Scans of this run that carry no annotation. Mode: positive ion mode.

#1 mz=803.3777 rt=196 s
>25%	415.256 424.221 472.274 555.202 559.309 668.285 669.292 686.298 803.375
5-25%	416.259

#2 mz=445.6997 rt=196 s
>25%	120.083 136.078 159.092 165.055 182.083 187.107 202.081 229.153 269.159 324.142

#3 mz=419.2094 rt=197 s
>25%	86.099 120.083 129.105 143.121 166.086 187.144 201.126 221.128 284.121 397.208

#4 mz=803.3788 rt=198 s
>25%	415.254 416.252 472.271 555.208 556.204 559.313 668.288 669.293 686.301 803.383

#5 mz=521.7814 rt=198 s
>25%	120.082 136.076 171.113 185.131 203.103 213.162 243.135 279.133 293.112 350.174

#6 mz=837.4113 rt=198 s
>25%	794.401 820.386 837.406
5-25%	229.156 323.177 441.174 515.239 614.351 629.317 784.091

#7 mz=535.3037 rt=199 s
>25%	129.104 136.078 535.299
5-25%	84.086 173.092 229.113 243.143 244.090 263.137 273.129

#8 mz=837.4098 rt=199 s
>25%	515.240 794.401 820.385 837.406
5-25%	172.075 458.191 629.325 637.294 720.366 821.384

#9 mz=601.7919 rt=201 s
>25%	203.103 229.155 599.336
5-25%	86.099 211.142 284.126 397.204 486.256 510.294 601.787

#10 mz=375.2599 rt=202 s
>25%	84.087 86.100 110.072 120.083 129.105 136.077 158.118 197.130 215.139
5-25%	196.144

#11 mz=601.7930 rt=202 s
>25%	120.083 203.104 204.110 229.155 350.166 599.341
5-25%	229.118 343.159 351.177 485.310

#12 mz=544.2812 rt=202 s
>25%	173.091 188.071 215.141 245.189 302.137
5-25%	201.124 301.115 415.218 541.261 544.279

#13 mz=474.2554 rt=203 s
>25%	129.106 136.076 201.122 203.101 215.136 229.117 229.154 230.077 245.190 263.136

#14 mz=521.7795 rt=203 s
>25%	136.077 317.190 398.718 521.780
5-25%	201.122 219.132 331.183 356.176 412.716 440.246

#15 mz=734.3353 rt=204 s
>25%	734.337
5-25%	129.102 204.084 294.185 357.212 518.231 600.265 683.350 732.355 732.413

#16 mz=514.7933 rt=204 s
>25%	514.792
5-25%	110.076 120.083 129.104 185.128 215.139 229.116 286.176 386.201 458.258

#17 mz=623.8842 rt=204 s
>25%	622.024 623.880
5-25%	129.101 156.077 200.141 256.129 496.357 621.318 621.831 622.299

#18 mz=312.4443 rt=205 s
>25%	110.073 129.104 155.083 156.078 157.108 183.149 187.071 225.169 242.198 270.190

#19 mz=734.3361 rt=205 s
>25%	734.336
5-25%	294.177 702.336 731.415 732.348
<5%	129.106 240.135 244.131 373.171 612.794

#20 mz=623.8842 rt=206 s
>25%	156.077 622.026 623.882
5-25%	243.134 572.318 606.368 622.305
<5%	284.169 355.204 607.307

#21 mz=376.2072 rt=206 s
>25%	116.109 158.118 197.126
5-25%	83.054 86.099 116.074 120.083 159.121 186.151 229.152

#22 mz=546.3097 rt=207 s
>25%	120.083 136.077 145.098 173.092 201.123 215.141 302.133
5-25%	86.100 132.103 245.188

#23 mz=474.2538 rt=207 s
>25%	136.078 200.141 201.124 215.141 229.115 231.096 245.184 246.142 317.188
5-25%	124.086

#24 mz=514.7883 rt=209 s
>25%	86.099 120.080 129.103 215.138 243.130 460.247 512.324
5-25%	183.147 201.123 226.154

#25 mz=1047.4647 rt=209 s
>25%	1047.465
5-25%	626.313 665.388 714.369 716.303 970.481 1044.508 1044.558 1045.487 1045.541

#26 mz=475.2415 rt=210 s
>25%	86.099 110.076 120.083 129.103 136.077 173.129 201.123 202.126 215.138 231.094

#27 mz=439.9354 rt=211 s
>25%	215.138 383.271
5-25%	129.103 211.144 227.115 229.153 231.119 270.192 355.277 411.724

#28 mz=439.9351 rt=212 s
>25%	215.139 227.118 383.274
5-25%	110.073 143.119 201.125 211.144 231.121 355.279 412.223

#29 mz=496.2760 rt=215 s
>25%	102.057 120.083 215.138 217.081 229.117 233.150 245.078 272.124 302.098 496.275

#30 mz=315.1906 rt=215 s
>25%	120.082
5-25%	113.074 115.091 121.087 185.104 188.072 195.109 254.160 259.155 263.140

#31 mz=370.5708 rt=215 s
>25%	86.100 120.082 155.080 218.151 225.167 242.197 270.191 284.122 355.277 356.283

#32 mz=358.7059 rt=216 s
>25%	86.100 120.082 173.128 174.131 185.102 237.134 254.161 259.153
5-25%	128.108 272.176

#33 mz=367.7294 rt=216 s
>25%	110.073 120.084 157.133 166.062 235.119 284.124 355.281
5-25%	129.102 209.103 242.195

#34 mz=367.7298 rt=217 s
>25%	235.117
5-25%	110.073 120.083 129.104 157.134 181.108 207.124 209.108 306.154 355.278

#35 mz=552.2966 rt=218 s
>25%	171.111 201.125 215.135 244.129 258.145 341.183 467.252 472.253 535.275 552.303

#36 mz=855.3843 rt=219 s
>25%	368.148 531.204 736.329 741.340 855.384
5-25%	293.113 350.129 369.145 736.837 742.347

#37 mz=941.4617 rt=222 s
>25%	503.258 531.207 703.375 741.346 742.351 941.459
5-25%	211.142 374.202 411.255 574.326

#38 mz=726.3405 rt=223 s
>25%	726.339
5-25%	129.104 150.059 187.145 226.120 229.158 245.191 723.357 724.379
<5%	718.320

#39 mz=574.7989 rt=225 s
>25%	166.085 406.236 502.774 503.274
5-25%	120.085 188.073 279.168 363.693 492.259 503.780

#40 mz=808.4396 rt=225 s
>25%	808.438
5-25%	143.122 215.137 229.157 676.324 686.360 726.369 804.405 805.414 806.425

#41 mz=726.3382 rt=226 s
>25%	726.338
5-25%	129.104 240.133
<5%	229.152 244.126 294.177 423.224 517.202 698.274 717.355

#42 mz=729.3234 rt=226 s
>25%	129.104 726.336 726.837 727.343
5-25%	240.136 294.181
<5%	295.179 355.157 373.168 698.281

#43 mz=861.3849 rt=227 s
>25%	861.384
5-25%	413.187 445.225 472.265 677.798 812.440 853.882 858.441 858.486 859.477

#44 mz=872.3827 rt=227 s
>25%	869.887 872.377
5-25%	279.129 502.306 779.419 861.138 869.128 869.434 869.634 870.421

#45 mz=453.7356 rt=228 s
>25%	120.084 129.103 173.129 201.124 229.153 230.075 254.159 288.198 401.223 451.225

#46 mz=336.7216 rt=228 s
>25%	169.109 197.102 214.130 282.191 299.217 327.214
5-25%	120.082 215.135 300.221 328.225

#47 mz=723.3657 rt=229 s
>25%	185.165 213.159 717.024 723.367
5-25%	214.164 229.152 300.192 646.303 652.648 717.359

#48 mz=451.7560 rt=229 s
>25%	120.083 173.131 201.127 302.168 351.705 401.223
5-25%	129.101 158.095 169.097 254.158

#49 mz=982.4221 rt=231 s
>25%	833.354 843.118 843.366 843.620 843.878 861.121 862.391 872.389 872.632 982.417

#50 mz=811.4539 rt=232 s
>25%	252.133 567.272 680.358 811.451
5-25%	155.083 294.182 323.208 351.200 652.359 681.359

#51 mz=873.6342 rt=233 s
>25%	871.880 872.133
5-25%	873.635
<5%	843.372 843.874 844.113 872.006

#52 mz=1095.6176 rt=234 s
>25%	1095.614
5-25%	641.362 849.110 861.864 861.914 867.384 888.371 930.458 1026.817 1045.583

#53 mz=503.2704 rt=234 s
>25%	86.099 120.082 186.124 201.123 214.121 230.078 329.146 417.245
5-25%	229.155 298.141

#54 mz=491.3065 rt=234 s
>25%	102.056 129.103 203.139 256.131 263.139 284.125 383.274 468.367 469.364 486.263

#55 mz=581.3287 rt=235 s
>25%	581.330
5-25%	129.103 226.119 233.149 386.173 517.333 543.635 547.780 556.789 575.988

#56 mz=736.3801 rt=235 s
>25%	175.109 472.274 583.782 592.786 640.320 640.823 649.323 698.860 699.362 736.381

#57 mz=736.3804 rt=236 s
>25%	472.279 640.320 640.819 649.329 649.820 698.854 699.365 736.375
5-25%	592.784 635.329

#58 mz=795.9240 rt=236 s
>25%	263.139 585.299 795.921
5-25%	120.083 229.155 264.143 323.169 474.248 586.300 665.357

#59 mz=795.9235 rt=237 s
>25%	263.139 585.299 795.922
5-25%	229.154 323.167 474.244 586.307 664.855 665.351 699.237

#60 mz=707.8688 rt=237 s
>25%	298.175 415.255 416.256 430.161 562.323 583.783 584.292 640.327 649.324 707.870

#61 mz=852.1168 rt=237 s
>25%	843.372 843.624 849.380 852.124
5-25%	761.852 783.358 807.996 849.459 849.957 850.368

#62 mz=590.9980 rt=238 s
>25%	120.083 147.114 233.161 545.341 591.002
5-25%	129.105 226.117 261.159 548.277 583.316

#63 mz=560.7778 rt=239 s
>25%	223.107 251.099 287.132 380.144 398.164 493.226
5-25%	132.102 213.086 231.171 269.123

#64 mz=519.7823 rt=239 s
>25%	86.099 120.083 132.107 213.085 215.140 279.168
5-25%	136.077 159.094 235.121 241.086

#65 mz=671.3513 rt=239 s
>25%	120.081 159.092 263.139 277.122 415.250 669.290 669.694
5-25%	136.076 585.303 669.342

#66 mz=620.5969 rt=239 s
>25%	215.139 229.154 230.113 231.119 243.130 244.139 617.357
5-25%	129.101 136.077 380.147

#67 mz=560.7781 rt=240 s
>25%	132.103 223.108 231.171 251.101 287.135 380.144 398.166 493.229 497.233
5-25%	381.147

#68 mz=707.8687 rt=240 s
>25%	231.171 415.254 583.783 640.325 640.825 649.328 707.865
5-25%	549.268 584.281 592.785

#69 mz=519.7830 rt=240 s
>25%	120.082 132.105 197.128 215.139 235.120 279.171 293.112 459.235
5-25%	86.100 398.182

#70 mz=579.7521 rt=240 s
>25%	136.079 523.200 579.748
5-25%	129.103 159.093 223.112 263.139 464.662 500.203 523.701

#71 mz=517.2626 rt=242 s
>25%	132.102 215.140 235.118 398.179
5-25%	86.099 120.083 136.075 243.133 279.171 293.110

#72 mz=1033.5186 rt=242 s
>25%	628.333 1033.522
5-25%	406.195 474.230 629.329 741.414 803.360 902.424 903.420 1015.510

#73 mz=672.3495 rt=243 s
>25%	263.139 323.171 669.710
5-25%	136.076 159.090 166.087 485.297 585.308 655.095 666.686

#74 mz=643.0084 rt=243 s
>25%	229.153 263.139 415.254
5-25%	120.082 245.190 334.181 485.235 497.238 585.294 602.572

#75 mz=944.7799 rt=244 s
>25%	407.188
5-25%	136.076 389.180 408.191 511.242 566.298 615.309 719.326 728.361 905.932

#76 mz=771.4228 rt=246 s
>25%	429.234 500.269 769.401 771.422
5-25%	230.117 316.144 501.263 768.407 768.733 769.064

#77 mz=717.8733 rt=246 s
>25%	263.139
5-25%	120.082 211.109 264.141 323.164 474.744 585.301 586.305 715.988 716.372

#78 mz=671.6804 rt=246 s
>25%	263.140 323.169
5-25%	136.076 212.141 295.172 443.252 541.305 585.316 600.320 669.302

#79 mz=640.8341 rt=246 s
>25%	263.138
5-25%	212.137 219.133 229.149 254.160 264.142 323.172 550.318 585.307 615.323

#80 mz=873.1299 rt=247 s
>25%	279.133
5-25%	280.140 557.303 835.418 836.452 870.389 870.427 871.375 871.469 873.141

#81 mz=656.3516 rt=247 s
>25%	86.098 203.138 230.079 349.148 377.143 490.227 654.316
5-25%	120.084 472.285 592.861

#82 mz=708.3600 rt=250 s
>25%	231.169 280.166 415.255 430.151 562.322 563.329
5-25%	298.175 416.257 425.242 649.831

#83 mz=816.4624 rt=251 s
>25%	272.171 816.458
5-25%	300.170 315.163 428.252 501.244 586.330 596.315 597.320 614.331

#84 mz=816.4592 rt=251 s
>25%	272.173 315.162 400.253 428.249 483.236 586.330 596.315 614.328 727.409 816.455

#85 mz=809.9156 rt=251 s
>25%	263.135 415.253 809.909
5-25%	231.169 314.154 562.315 751.890 800.900 801.419 807.435

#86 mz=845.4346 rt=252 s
>25%	415.256 562.322 843.116 843.373 843.637 843.877 845.436
5-25%	298.177 684.391 786.904

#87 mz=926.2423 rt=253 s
>25%	632.337 922.004 923.020
5-25%	240.169 244.127 341.184 472.254 633.342 779.424 780.073

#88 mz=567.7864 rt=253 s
>25%	159.095 187.110 251.101 335.137 336.135 352.165
5-25%	146.118 166.090 170.059 187.090

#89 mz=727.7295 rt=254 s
>25%	187.144 215.139
5-25%	86.100 120.082 188.147 212.103 330.163 349.153 490.232 727.727

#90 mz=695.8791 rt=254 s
>25%	240.096 258.108 265.153 357.176 428.210 527.279 563.810
5-25%	215.137 393.246 506.337

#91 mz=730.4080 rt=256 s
>25%	187.143 215.141 727.391 727.729 728.389
5-25%	143.116 188.150 330.165 562.316 728.737

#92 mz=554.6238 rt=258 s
>25%	165.101 276.134
5-25%	120.081 230.078 248.143 259.108 277.139 279.167 343.157 389.218

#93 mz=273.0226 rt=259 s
>25%	202.080 203.085 238.053 240.049
5-25%	204.093 239.057
<5%	120.995 165.050 198.076 204.058

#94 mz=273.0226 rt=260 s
>25%	202.076 203.086 238.055 239.058
5-25%	167.024 177.026 189.051 237.048 240.049
<5%	204.105

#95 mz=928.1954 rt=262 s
>25%	279.131 438.231 632.334 632.372 722.831 779.414 782.407 891.995 926.015 928.191

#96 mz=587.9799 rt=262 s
>25%	86.102 186.123 197.095 214.120 230.078 329.144 397.206 517.303 522.297 587.978

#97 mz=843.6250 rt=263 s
>25%	843.629
5-25%	120.083 600.332 696.384 702.671 713.395 828.434 839.588 840.981 841.447

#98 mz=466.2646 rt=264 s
>25%	86.098 132.102 159.093 159.114 272.176 373.186
5-25%	187.083 269.158 297.154 357.193

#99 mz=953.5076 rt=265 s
>25%	953.501
5-25%	120.087 341.176 501.763 532.949 535.293 715.388 729.393 738.418 928.182

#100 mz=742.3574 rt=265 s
>25%	215.140 558.112 738.375 739.363 742.360
5-25%	99.062 229.115 629.305 702.719 725.326

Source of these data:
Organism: Homo sapiens
Mass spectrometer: maXis
Preparation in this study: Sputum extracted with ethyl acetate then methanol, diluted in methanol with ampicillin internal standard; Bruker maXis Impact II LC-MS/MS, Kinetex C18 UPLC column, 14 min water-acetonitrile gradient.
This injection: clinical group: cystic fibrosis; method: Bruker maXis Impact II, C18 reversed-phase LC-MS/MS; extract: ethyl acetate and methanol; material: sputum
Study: Longitudinal CF Sputum Samples
MassIVE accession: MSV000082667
